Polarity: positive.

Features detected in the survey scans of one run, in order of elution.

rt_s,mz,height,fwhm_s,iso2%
36,128.955,2.2e1,6,-
37,117.937,1.5e1,7,-
38,135.946,1.1e1,5,-
39,158.963,4.9e1,4,-
39,135.954,1.0e1,4,-
39,159.975,5.6e0,4,-
41,146.169,4.6e1,5,-
41,129.142,1.0e1,3,-
42,201.978,5.0e1,3,-
42,147.053,4.9e1,4,-
42,441.881,4.5e1,3,-
42,300.908,3.5e1,2,-
42,117.949,3.2e1,3,-
42,133.002,2.2e1,3,-
42,498.916,2.1e1,3,-
42,496.903,1.7e1,3,-
43,131.042,4.1e1,3,-
43,701.802,3.6e1,2,-
43,270.954,3.5e1,2,-
43,555.866,3.1e1,3,-
43,105.003,2.3e1,3,-
43,367.884,1.6e1,3,-
43,245.869,1.5e1,4,-
43,614.874,1.4e1,3,-
43,103.561,1.4e1,3,-
43,503.824,7.1e0,4,-
43,100.029,3.8e1,4,-
43,116.988,1.9e1,4,-
43,153.032,1.5e1,3,-
43,713.771,1.1e1,3,-
43,294.895,9.1e0,3,-
44,149.955,3.0e1,4,-
44,123.043,3.0e1,4,-
44,115.993,1.5e1,3,-
44,181.994,8.1e0,4,-
44,105.967,1.8e1,4,-
44,107.961,1.0e1,2,-
47,990.545,3.7e1,3,-
47,1466.333,4.8e1,3,-
47,1014.538,4.3e1,4,-
47,947.570,4.1e1,3,-
47,1159.468,3.6e1,2,-
47,1451.355,3.3e1,3,-
48,210.891,4.7e1,3,-
48,1286.420,4.3e1,5,-
48,1075.506,3.8e1,3,-
48,1496.309,3.6e1,3,-
48,949.556,3.4e1,2,-
51,120.068,3.6e1,4,-
51,285.019,2.5e1,4,-
52,118.090,3.1e1,3,-
52,127.043,5.0e1,4,-
52,247.061,4.5e1,3,-
52,220.038,1.6e1,2,-
52,717.884,8.1e0,2,-
56,441.116,4.4e1,2,-
56,666.178,3.7e1,3,-
56,106.052,2.7e1,7,-
56,1579.494,2.4e1,4,-
56,423.097,2.9e1,3,-
57,1189.418,4.9e1,3,-
57,1369.482,4.2e1,2,-
57,204.091,3.0e1,4,-
57,143.036,1.6e1,7,-
57,448.173,4.7e1,7,-
57,1055.318,3.7e1,5,-
57,217.132,3.4e1,2,-
58,134.050,4.8e1,5,-
58,1080.293,4.5e1,5,-
58,1054.833,2.9e1,4,-
58,265.018,2.8e1,10,-
58,1408.433,4.8e1,4,-
58,414.052,4.5e1,8,-
59,385.091,3.3e1,4,-
59,324.027,2.9e1,3,-
59,1544.393,1.4e1,4,-
59,805.188,2.4e1,5,-
59,1179.262,2.1e1,4,-
60,219.106,2.6e1,4,-
60,838.154,2.5e1,4,-
60,737.152,9.4e0,4,-
60,776.133,4.1e1,4,-
60,463.073,1.4e1,5,-
61,382.749,1.8e1,4,-
61,889.038,1.1e1,5,-
61,101.024,7.3e0,6,-
61,105.114,5.5e0,5,-
61,530.057,1.3e1,5,-
61,219.031,1.2e1,2,-
61,674.077,9.9e0,5,-
62,354.110,1.0e1,3,-
62,1217.192,9.1e0,3,-
62,890.073,8.1e0,6,-
62,279.057,2.5e1,4,-
62,494.023,2.3e1,4,-
63,335.078,1.8e1,3,-
63,230.996,1.7e1,5,-
63,591.991,8.1e0,4,-
63,157.016,3.5e1,10,-
63,496.018,1.3e1,4,-
63,138.054,1.1e1,3,-
64,495.025,4.2e1,7,-
64,281.053,8.1e0,6,-
65,205.956,2.5e1,8,-
65,141.964,2.1e1,4,-
65,128.956,1.0e1,5,-
65,543.127,3.3e1,3,-
65,139.036,2.4e1,6,-
65,111.044,7.2e0,2,-
66,130.051,3.1e1,9,-
66,322.972,2.3e1,5,-
66,368.011,1.9e1,4,-
66,494.016,1.4e1,4,-
66,116.035,6.1e0,5,-
66,277.975,4.6e1,4,-
67,205.950,1.6e1,7,-
67,147.080,2.3e1,6,-
67,277.118,1.4e1,5,-
68,129.022,1.6e1,9,-
69,363.009,3.6e1,4,-
69,143.039,1.9e1,7,-
69,435.014,1.2e1,7,-
70,325.046,4.0e1,5,-
70,102.059,8.1e0,6,-
70,158.970,1.4e1,10,-
71,189.045,1.9e1,7,-
71,202.962,7.1e0,5,-
71,141.966,4.2e1,5,-
71,175.023,7.1e0,5,-
72,107.073,5.1e0,5,-
73,128.961,1.5e1,3,-
73,281.067,6.3e0,4,-
73,514.142,2.0e1,4,-
73,133.057,6.1e0,3,-
74,113.967,2.4e1,15,-
74,277.107,5.0e1,3,-
74,276.000,3.7e1,8,-
74,383.082,2.8e1,3,-
74,128.071,1.1e1,3,-
74,139.966,8.1e0,4,-
75,247.049,1.7e1,4,-
75,174.077,1.5e1,3,-
75,102.097,1.5e1,7,-
75,131.039,6.1e0,12,-
76,152.061,3.8e1,4,-
76,143.968,1.0e1,3,-
77,460.208,3.6e1,2,-
77,136.064,2.2e1,5,-
77,169.990,1.2e1,4,-
77,101.024,1.1e1,6,-
77,406.003,1.1e1,3,-
78,383.075,1.9e1,5,-
78,157.018,3.0e1,8,-
78,129.017,1.0e1,10,-
79,157.013,2.4e1,7,-
80,158.964,2.6e1,7,-
80,134.049,7.1e0,8,-
80,124.038,1.3e1,5,-
80,145.936,5.6e0,4,-
81,143.960,1.2e1,5,-
81,365.112,1.7e1,4,-
81,213.959,7.1e0,4,-
81,117.939,5.9e0,6,-
82,128.957,1.6e1,6,-
82,141.021,1.5e1,5,-
82,261.054,1.3e1,5,-
83,143.036,3.0e1,6,-
83,148.059,1.7e1,8,-
83,222.070,1.7e1,3,-
83,245.004,1.1e1,5,-
84,277.036,3.1e1,6,-
84,115.044,2.0e1,6,-
84,114.978,6.5e0,3,-
84,189.048,2.2e1,6,-
84,134.045,9.1e0,5,-
84,102.053,8.1e0,6,-
85,247.044,9.1e0,2,-
85,104.057,2.5e1,4,-
85,130.970,2.0e1,8,-
86,128.954,1.8e1,4,-
86,104.112,1.6e1,4,-
86,308.102,9.1e0,5,-
86,148.064,1.8e1,11,-
86,465.988,1.2e1,4,-
86,224.070,5.9e0,4,-
87,203.054,9.9e0,5,-
88,443.967,1.9e1,5,-
88,141.020,4.8e1,2,-
88,450.991,3.4e1,4,-
89,247.133,2.9e1,2,-
89,452.991,2.6e1,3,-
89,682.939,6.1e0,4,-
89,111.008,4.1e1,3,-
89,406.149,3.1e1,3,-
89,322.585,2.2e1,4,-
89,442.987,1.8e1,3,-
89,589.090,1.6e1,4,-
89,116.072,6.1e0,3,-
90,263.962,2.9e1,3,-
90,440.011,2.7e1,3,-
